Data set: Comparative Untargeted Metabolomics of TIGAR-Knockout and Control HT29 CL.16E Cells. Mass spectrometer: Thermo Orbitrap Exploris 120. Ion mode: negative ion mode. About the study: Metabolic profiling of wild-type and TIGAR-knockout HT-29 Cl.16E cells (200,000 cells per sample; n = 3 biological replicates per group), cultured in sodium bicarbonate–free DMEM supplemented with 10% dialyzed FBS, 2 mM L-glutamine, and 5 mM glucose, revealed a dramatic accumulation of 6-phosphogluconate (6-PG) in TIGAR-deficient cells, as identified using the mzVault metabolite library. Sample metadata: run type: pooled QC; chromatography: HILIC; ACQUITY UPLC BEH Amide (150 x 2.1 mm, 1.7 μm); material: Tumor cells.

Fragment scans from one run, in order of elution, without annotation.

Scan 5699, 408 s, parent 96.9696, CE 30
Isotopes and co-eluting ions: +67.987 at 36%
strong (>30%): 78.9591 96.9698
medium (5-30%): 77.9696 78.9666

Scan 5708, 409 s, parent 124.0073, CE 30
strong (>30%): 41.9987 78.9589 124.0073
medium (5-30%): 72.0773 77.8903

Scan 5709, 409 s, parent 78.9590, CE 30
strong (>30%): 78.9590
medium (5-30%): 77.9695
weak (<5%): 78.9190 79.0175 79.0303

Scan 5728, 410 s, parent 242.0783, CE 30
strong (>30%): 202.0788 203.0862
medium (5-30%): 78.9591 93.0175 198.1139 201.0713 225.0251
weak (<5%): 96.9696 126.0566

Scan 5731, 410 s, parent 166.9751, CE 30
strong (>30%): 78.9591 148.9734
medium (5-30%): 68.9958 76.9701 94.9808 106.9184 122.0337 122.9853 139.9379 149.0088
weak (<5%): 41.9986 80.9653 97.0411 149.9741

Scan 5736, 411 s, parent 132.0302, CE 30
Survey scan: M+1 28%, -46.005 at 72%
strong (>30%): 71.0138 115.0036
medium (5-30%): 72.9930 88.0403 89.0243 132.0304

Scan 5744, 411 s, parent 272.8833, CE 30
strong (>30%): 116.9286
medium (5-30%): 117.9286 177.9032 202.0788 203.0863 254.8718 272.8834

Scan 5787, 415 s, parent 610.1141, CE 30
strong (>30%): 202.0788 203.0861
medium (5-30%): 143.0467 201.0718 254.0785 272.0896 306.0766
weak (<5%): 210.0885

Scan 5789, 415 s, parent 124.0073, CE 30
strong (>30%): 41.9986 78.9591 124.0075
medium (5-30%): 85.9941

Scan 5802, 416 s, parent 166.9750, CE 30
strong (>30%): 78.9589 148.9729
medium (5-30%): 58.0490 68.9959 76.9700 94.9808 122.9851 123.0571 124.0763 139.0497 149.0096

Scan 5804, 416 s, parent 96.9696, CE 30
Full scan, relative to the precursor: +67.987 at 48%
strong (>30%): 78.9591 96.9697
medium (5-30%): 77.9696 78.9666

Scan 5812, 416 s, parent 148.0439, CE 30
strong (>30%): 56.0541 66.0099 71.9130 76.9615 78.9593 87.0089 92.0133 119.0240
medium (5-30%): 41.9987

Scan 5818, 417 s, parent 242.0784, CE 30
strong (>30%): 202.0788 203.0861
medium (5-30%): 78.9592 93.0178 96.9699 126.0563 198.1146 201.0710 225.0264
weak (<5%): 100.0042 202.0553

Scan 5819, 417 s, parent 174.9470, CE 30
strong (>30%): 78.9590
medium (5-30%): 155.9469 156.9444 174.9467

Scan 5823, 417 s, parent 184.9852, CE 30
strong (>30%): 114.9582
medium (5-30%): 78.9591 96.9699 135.9450
weak (<5%): 97.0659

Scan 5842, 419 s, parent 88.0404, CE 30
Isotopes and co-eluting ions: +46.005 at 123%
strong (>30%): 88.0404
medium (5-30%): 43.0189 60.9931

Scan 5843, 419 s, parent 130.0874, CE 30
strong (>30%): 130.0873
medium (5-30%): 41.9986 58.0299 85.0296 86.0250 113.0359 114.0194 128.0355

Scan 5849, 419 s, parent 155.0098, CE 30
strong (>30%): 78.9590
medium (5-30%): 93.0457 96.9695 137.0355
weak (<5%): 41.9985 110.0724 136.0521

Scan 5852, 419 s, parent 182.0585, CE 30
strong (>30%): 112.9612
medium (5-30%): 62.0112 74.0639 78.9592

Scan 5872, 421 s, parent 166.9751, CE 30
strong (>30%): 78.9592 148.9731
medium (5-30%): 68.9958 121.8802 122.0337 122.9858 124.0410 149.0101

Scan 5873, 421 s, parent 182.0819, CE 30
strong (>30%): 112.9611
medium (5-30%): 78.9593
weak (<5%): 121.0928

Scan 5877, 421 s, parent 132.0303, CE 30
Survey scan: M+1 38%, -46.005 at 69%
strong (>30%): 71.0138 115.0037
medium (5-30%): 72.9931 88.0406 89.0244 132.0302
weak (<5%): 43.0189

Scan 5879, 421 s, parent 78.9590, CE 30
strong (>30%): 78.9590
medium (5-30%): 77.9696
weak (<5%): 78.9188 79.0176 79.0302

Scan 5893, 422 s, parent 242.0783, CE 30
strong (>30%): 202.0788 203.0863
medium (5-30%): 78.9592 93.0179 96.9698 198.1124 201.0711 225.0254

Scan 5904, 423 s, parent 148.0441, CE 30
strong (>30%): 46.9959 57.9848 66.0100 78.9596 87.0090 92.0127 103.0597 119.0241

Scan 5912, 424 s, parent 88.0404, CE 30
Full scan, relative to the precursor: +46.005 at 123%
strong (>30%): 88.0403
medium (5-30%): 43.0189
weak (<5%): 60.9930 73.0116

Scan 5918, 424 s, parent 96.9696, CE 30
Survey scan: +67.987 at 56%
strong (>30%): 78.9590 96.9695
medium (5-30%): 77.9695 78.9665

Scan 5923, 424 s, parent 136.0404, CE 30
strong (>30%): 109.9420
medium (5-30%): 66.0098 76.9701 78.9590 93.0206 94.9805 108.0316

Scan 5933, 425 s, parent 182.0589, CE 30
strong (>30%): 112.9611
medium (5-30%): 52.7072 78.9588
weak (<5%): 89.3260 121.8820 132.6092

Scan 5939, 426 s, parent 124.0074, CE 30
strong (>30%): 41.9987 79.9571 124.0068

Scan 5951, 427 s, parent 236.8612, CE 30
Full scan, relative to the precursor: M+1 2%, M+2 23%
strong (>30%): 72.9698 236.8613
medium (5-30%): 60.9932 95.9858 116.9286 202.0788 203.0867

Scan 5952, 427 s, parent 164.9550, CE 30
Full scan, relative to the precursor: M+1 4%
strong (>30%): 164.9549
medium (5-30%): 98.9632 121.0297
weak (<5%): 149.0093

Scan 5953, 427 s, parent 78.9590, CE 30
strong (>30%): 78.9591
medium (5-30%): 77.9697
weak (<5%): 78.9196 79.0176 79.0300

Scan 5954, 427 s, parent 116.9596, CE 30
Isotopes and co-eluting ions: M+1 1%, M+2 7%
strong (>30%): 60.9931 72.9697
medium (5-30%): 95.9858

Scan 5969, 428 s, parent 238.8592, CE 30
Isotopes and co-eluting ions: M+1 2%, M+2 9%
strong (>30%): 72.9697 74.9679 202.0788 223.0284 238.8595
medium (5-30%): 60.9931 91.0222 95.9857 97.9838 203.0862
weak (<5%): 156.9396 201.0712

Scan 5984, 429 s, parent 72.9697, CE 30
strong (>30%): 72.9699
medium (5-30%): 43.8197 44.9983 45.7429

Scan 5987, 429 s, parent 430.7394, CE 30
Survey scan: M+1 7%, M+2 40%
strong (>30%): 236.8611
medium (5-30%): 202.0788 203.0857 374.7731

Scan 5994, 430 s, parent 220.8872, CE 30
strong (>30%): 56.9958 202.0788 203.0858 220.8874
medium (5-30%): 72.9698 178.9837 201.0719
weak (<5%): 202.0553

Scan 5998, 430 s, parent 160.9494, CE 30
strong (>30%): 60.9931 72.9697
medium (5-30%): 95.9854 116.9596 133.0268
weak (<5%): 66.0098

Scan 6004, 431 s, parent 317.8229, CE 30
strong (>30%): 202.0788 203.0863
medium (5-30%): 201.0713
weak (<5%): 202.1020

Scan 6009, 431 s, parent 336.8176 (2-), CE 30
strong (>30%): 202.0788 203.0863 236.8609
medium (5-30%): 201.0707 238.8596
weak (<5%): 254.8722

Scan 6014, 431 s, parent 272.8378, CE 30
strong (>30%): 60.9931 202.0788 203.0861 246.8586
medium (5-30%): 201.0715

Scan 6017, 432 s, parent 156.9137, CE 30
strong (>30%): 72.9699 74.9937
medium (5-30%): 45.9390 48.9303 74.9680 78.9594 113.0611

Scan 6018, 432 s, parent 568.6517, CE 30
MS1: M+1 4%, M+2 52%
strong (>30%): 202.0788 236.8611 374.7729
medium (5-30%): 203.0858 392.7842 512.6862
weak (<5%): 201.0714

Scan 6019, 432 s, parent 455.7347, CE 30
strong (>30%): 202.0788 203.0854
medium (5-30%): 201.0723 236.8606

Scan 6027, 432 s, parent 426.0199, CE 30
strong (>30%): 202.0788 203.0856
medium (5-30%): 201.0709

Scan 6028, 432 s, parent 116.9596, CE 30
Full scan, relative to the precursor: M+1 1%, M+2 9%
strong (>30%): 60.9931 72.9697
medium (5-30%): 95.9857

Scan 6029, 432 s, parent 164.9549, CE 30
strong (>30%): 164.9549
medium (5-30%): 98.9633
weak (<5%): 97.9691 121.0300 149.0095 153.0110

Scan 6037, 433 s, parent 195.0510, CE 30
strong (>30%): 56.9959 138.9416 156.9517
medium (5-30%): 54.0813 55.9641 121.9256 166.2039

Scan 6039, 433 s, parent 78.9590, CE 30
strong (>30%): 78.9590
weak (<5%): 68.8951

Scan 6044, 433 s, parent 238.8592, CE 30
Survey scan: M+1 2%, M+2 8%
strong (>30%): 72.9697 74.9678 238.8594
medium (5-30%): 60.9930 95.9857 97.9837 202.0788 203.0860 223.0284

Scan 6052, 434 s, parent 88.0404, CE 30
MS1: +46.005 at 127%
strong (>30%): 88.0402
medium (5-30%): 43.0189
weak (<5%): 41.0033

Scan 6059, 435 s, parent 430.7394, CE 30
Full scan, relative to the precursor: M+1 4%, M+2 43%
strong (>30%): 236.8610
medium (5-30%): 202.0788 374.7726

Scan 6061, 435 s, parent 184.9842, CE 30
strong (>30%): 114.9583

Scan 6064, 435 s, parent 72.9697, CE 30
strong (>30%): 72.9698
medium (5-30%): 44.9982 51.0204 63.1273

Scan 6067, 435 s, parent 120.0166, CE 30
strong (>30%): 41.9986 78.9671
medium (5-30%): 45.6073 46.3464 60.4534 95.0372

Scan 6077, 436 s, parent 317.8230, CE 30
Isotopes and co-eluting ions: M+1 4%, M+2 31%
strong (>30%): 202.0788 203.0861
medium (5-30%): 201.0720 202.0550 236.8614

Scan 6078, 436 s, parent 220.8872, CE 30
strong (>30%): 56.9958 202.0788 203.0864 220.8872
medium (5-30%): 72.9698 178.9835 201.0710
weak (<5%): 95.9858

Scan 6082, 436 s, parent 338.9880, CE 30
strong (>30%): 202.0788 203.0859
medium (5-30%): 201.0713 236.8611 238.8590 241.0118

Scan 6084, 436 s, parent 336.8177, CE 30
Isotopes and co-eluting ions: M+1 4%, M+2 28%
strong (>30%): 202.0788 203.0864 236.8613
medium (5-30%): 201.0708 238.8603

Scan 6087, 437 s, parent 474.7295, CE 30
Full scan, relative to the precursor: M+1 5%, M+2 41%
strong (>30%): 202.0788 203.0863 236.8608 374.7727
medium (5-30%): 201.0709 238.8595
weak (<5%): 202.1021

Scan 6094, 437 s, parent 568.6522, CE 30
strong (>30%): 202.0788 236.8613 374.7729
medium (5-30%): 203.0864 392.7833 512.6847

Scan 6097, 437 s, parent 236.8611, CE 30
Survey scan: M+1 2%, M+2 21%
strong (>30%): 72.9698 236.8613
medium (5-30%): 60.9931 95.9857 202.0788 203.0863
